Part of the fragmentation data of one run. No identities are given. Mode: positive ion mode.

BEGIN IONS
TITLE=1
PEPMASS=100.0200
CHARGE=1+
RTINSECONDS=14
95.0190 135
84.0809 173
83.0145 71
82.0139 999
78.0092 64
77.0085 737
72.0446 47
59.9990 76
58.9982 861
58.9538 352
56.9652 87
56.0499 45
END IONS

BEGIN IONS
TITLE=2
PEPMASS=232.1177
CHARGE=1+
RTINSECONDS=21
232.1195 999
214.1439 117
214.1067 491
196.0964 279
186.1124 830
172.0972 140
168.1018 547
150.0918 145
131.0580 129
116.0709 128
114.0662 236
112.0761 130
101.0597 388
100.0755 263
97.0109 111
90.0548 253
87.0443 111
86.0965 181
86.0599 157
84.0808 338
72.0810 310
70.0654 204
END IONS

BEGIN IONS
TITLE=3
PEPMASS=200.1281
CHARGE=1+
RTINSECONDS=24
200.1265 999
182.0928 168
181.0967 125
163.0867 127
154.0966 101
154.0849 83
144.0645 74
136.0750 78
128.1062 85
126.0543 85
114.0663 123
100.0751 76
98.0963 373
86.0964 149
85.0280 101
84.0809 227
84.0441 39
74.0963 107
72.0810 199
70.0654 174
69.0699 63
58.0652 68
END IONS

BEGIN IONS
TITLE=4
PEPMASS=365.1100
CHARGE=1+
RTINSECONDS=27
365.1046 999
294.1635 61
195.8512 62
130.0858 84
113.9240 52
113.0708 53
98.0599 72
84.0807 142
70.0654 102
64.8987 49
END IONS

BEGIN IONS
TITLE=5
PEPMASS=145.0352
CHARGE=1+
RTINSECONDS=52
122.0191 999
121.9658 92
118.0650 221
104.0084 46
97.0076 81
84.9597 126
END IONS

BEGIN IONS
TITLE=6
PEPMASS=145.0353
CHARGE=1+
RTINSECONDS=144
122.0191 999
121.9660 191
97.0076 88
84.9597 70
END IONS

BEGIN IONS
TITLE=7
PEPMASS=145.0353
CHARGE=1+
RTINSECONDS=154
122.0192 999
121.9660 205
97.0076 89
84.9599 92
END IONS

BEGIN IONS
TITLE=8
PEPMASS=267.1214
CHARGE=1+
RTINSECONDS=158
267.1198 999
190.7859 21
70.0653 18
END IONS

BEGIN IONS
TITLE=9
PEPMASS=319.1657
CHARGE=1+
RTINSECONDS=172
319.1642 999
208.8957 62
156.0805 118
125.0659 77
64.9235 51
END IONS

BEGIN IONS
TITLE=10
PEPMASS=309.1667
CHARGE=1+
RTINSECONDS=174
309.1667 999
201.1449 79
189.9708 82
147.0811 70
114.0708 80
86.0961 85
84.0812 98
69.9000 67
END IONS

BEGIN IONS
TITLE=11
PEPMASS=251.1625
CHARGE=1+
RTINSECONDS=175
251.1604 999
191.8345 65
150.1276 305
101.0595 79
55.0546 76
END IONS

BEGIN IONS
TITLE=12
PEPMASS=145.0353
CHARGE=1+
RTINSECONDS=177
122.0191 999
121.9661 207
118.0651 64
97.0075 79
84.9598 63
62.9294 41
END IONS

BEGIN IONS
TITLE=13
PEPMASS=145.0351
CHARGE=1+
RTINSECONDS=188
122.0192 999
121.9661 266
97.0076 87
84.9597 56
62.9294 45
END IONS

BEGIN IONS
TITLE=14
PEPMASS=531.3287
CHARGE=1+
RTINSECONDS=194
531.3336 999
370.7610 71
97.9981 67
86.0965 104
END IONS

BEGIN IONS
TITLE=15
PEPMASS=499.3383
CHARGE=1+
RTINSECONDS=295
499.3397 999
397.8142 31
176.8126 33
52.9050 25
51.9743 21
END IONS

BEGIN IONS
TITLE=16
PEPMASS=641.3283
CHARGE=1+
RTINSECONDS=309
349.1487 98
338.1526 60
337.1493 583
315.1681 181
225.0693 57
224.0657 999
212.0656 347
END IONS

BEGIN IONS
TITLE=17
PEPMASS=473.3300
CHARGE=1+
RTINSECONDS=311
473.3251 272
466.3274 44
450.2620 144
449.2566 147
446.9813 46
432.2508 185
431.2445 154
413.2335 41
199.1485 45
173.1324 59
149.0958 43
95.0855 47
80.9479 999
END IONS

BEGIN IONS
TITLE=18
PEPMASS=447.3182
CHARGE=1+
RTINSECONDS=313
447.3174 999
85.7889 50
58.7654 50
51.7570 46
50.8671 39
50.5819 43
50.4956 46
END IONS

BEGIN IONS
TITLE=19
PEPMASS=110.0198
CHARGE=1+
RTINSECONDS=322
96.0092 122
87.0041 999
81.0700 45
77.9990 99
72.9373 43
67.0545 125
END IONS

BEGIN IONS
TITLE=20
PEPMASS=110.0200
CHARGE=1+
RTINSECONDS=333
96.0091 123
87.0040 999
77.9989 119
72.9374 56
67.0545 64
END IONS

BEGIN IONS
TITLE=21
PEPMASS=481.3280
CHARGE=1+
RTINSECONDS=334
481.3283 999
478.1507 67
299.1317 69
251.0499 57
184.0739 203
164.8314 54
78.8916 54
51.9263 44
END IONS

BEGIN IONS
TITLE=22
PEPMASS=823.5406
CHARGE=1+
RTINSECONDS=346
450.2618 93
449.2545 991
431.2467 999
415.1757 73
413.2353 603
169.9897 74
57.0313 59
50.0643 77
END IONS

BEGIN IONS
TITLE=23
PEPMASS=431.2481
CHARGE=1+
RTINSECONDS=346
431.2476 999
414.2363 62
413.2360 902
395.2243 72
281.3210 44
268.1458 43
195.2433 44
END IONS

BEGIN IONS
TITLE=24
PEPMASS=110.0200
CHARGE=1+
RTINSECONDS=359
96.0091 105
87.0040 999
77.9988 101
72.9373 44
67.0545 78
END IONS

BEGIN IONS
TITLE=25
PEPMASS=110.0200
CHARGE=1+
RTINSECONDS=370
96.0093 105
87.0040 999
77.9989 118
72.9372 64
67.0545 56
END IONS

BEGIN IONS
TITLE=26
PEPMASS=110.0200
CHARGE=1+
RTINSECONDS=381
96.0092 84
87.0040 999
77.9989 96
72.9373 50
67.0545 97
END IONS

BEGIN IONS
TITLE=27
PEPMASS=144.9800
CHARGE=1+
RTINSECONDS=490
121.9660 999
103.9555 142
62.9294 197
END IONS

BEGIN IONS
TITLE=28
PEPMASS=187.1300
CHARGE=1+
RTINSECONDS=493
122.9643 726
97.1122 103
88.0217 999
83.0855 184
END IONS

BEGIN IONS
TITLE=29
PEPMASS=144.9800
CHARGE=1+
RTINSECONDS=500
121.9660 999
103.9555 137
62.9294 207
END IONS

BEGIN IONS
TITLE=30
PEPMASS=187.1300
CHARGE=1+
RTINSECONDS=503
145.9810 138
122.9642 703
88.0214 999
83.0860 205
END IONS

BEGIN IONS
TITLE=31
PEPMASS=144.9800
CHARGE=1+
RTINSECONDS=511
121.9660 999
103.9555 131
62.9294 204
END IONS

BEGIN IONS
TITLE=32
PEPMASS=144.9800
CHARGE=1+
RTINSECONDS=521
121.9660 999
103.9555 137
62.9294 204
END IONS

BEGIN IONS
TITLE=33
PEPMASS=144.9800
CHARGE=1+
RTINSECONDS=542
121.9660 999
103.9555 145
62.9294 196
END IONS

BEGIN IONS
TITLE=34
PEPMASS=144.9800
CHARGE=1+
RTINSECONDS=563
121.9660 999
103.9555 136
62.9294 188
END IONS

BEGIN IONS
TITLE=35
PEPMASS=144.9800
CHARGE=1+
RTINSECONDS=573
121.9661 999
103.9555 144
62.9294 189
END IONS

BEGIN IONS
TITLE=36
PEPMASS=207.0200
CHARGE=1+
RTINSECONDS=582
184.0014 42
165.9912 96
133.9744 280
115.9640 999
END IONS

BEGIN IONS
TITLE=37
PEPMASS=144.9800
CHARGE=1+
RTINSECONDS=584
121.9661 999
120.9647 56
103.9554 122
62.9295 206
END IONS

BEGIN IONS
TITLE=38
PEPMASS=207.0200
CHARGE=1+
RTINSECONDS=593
184.0012 144
133.9744 280
116.9717 46
115.9640 999
END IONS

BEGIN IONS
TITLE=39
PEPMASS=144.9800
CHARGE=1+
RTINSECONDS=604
121.9661 999
103.9554 103
62.9295 189
END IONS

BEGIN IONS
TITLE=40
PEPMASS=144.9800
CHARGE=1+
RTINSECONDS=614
121.9661 999
103.9556 108
62.9294 189
END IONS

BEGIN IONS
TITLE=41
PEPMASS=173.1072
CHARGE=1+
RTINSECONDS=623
173.1068 999
145.8154 31
107.1262 32
76.0362 33
END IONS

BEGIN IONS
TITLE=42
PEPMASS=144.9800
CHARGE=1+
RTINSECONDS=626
121.9660 999
103.9555 143
62.9294 200
END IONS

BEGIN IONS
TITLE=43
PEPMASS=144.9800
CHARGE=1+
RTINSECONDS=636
121.9661 999
103.9555 124
62.9294 200
END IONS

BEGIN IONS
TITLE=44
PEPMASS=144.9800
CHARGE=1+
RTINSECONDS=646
121.9660 999
103.9555 123
62.9294 181
END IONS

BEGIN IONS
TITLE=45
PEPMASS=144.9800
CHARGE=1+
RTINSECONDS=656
121.9660 999
103.9555 142
62.9294 206
END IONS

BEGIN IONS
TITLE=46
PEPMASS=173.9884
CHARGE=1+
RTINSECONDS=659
164.9823 845
132.0807 999
63.0317 698
END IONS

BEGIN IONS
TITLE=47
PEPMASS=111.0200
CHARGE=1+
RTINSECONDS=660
107.0686 710
88.0044 824
70.0654 999
END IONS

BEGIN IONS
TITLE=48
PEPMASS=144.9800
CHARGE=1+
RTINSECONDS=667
121.9660 999
103.9554 125
62.9294 176
END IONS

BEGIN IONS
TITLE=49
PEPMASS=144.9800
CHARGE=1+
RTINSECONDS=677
121.9661 999
103.9555 115
62.9294 178
END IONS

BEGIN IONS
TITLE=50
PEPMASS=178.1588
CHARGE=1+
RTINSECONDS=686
178.1588 999
112.8747 32
END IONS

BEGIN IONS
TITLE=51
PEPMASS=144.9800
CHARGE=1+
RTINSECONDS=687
121.9660 999
103.9555 146
62.9294 193
END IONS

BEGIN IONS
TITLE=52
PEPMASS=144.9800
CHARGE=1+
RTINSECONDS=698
121.9660 999
103.9555 148
62.9294 206
END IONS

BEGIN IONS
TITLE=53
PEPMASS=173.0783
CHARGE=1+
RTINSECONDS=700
173.0782 999
132.0808 33
END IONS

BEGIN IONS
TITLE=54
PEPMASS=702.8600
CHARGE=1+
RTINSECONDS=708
362.9250 92
226.9514 999
158.9640 572
90.9766 530
END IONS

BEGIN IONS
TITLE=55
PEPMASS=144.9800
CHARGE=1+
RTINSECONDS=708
121.9660 999
103.9555 293
62.9294 247
END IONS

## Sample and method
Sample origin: Rattus norvegicus
MS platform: Q Exactive
Setting: site MI
Extract: 50% MeOH
Method: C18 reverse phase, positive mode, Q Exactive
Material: cecum
Dataset: CMI - SEED - Cecum Metabolomics
Tags: rat, cecum, SEED, CMI
MassIVE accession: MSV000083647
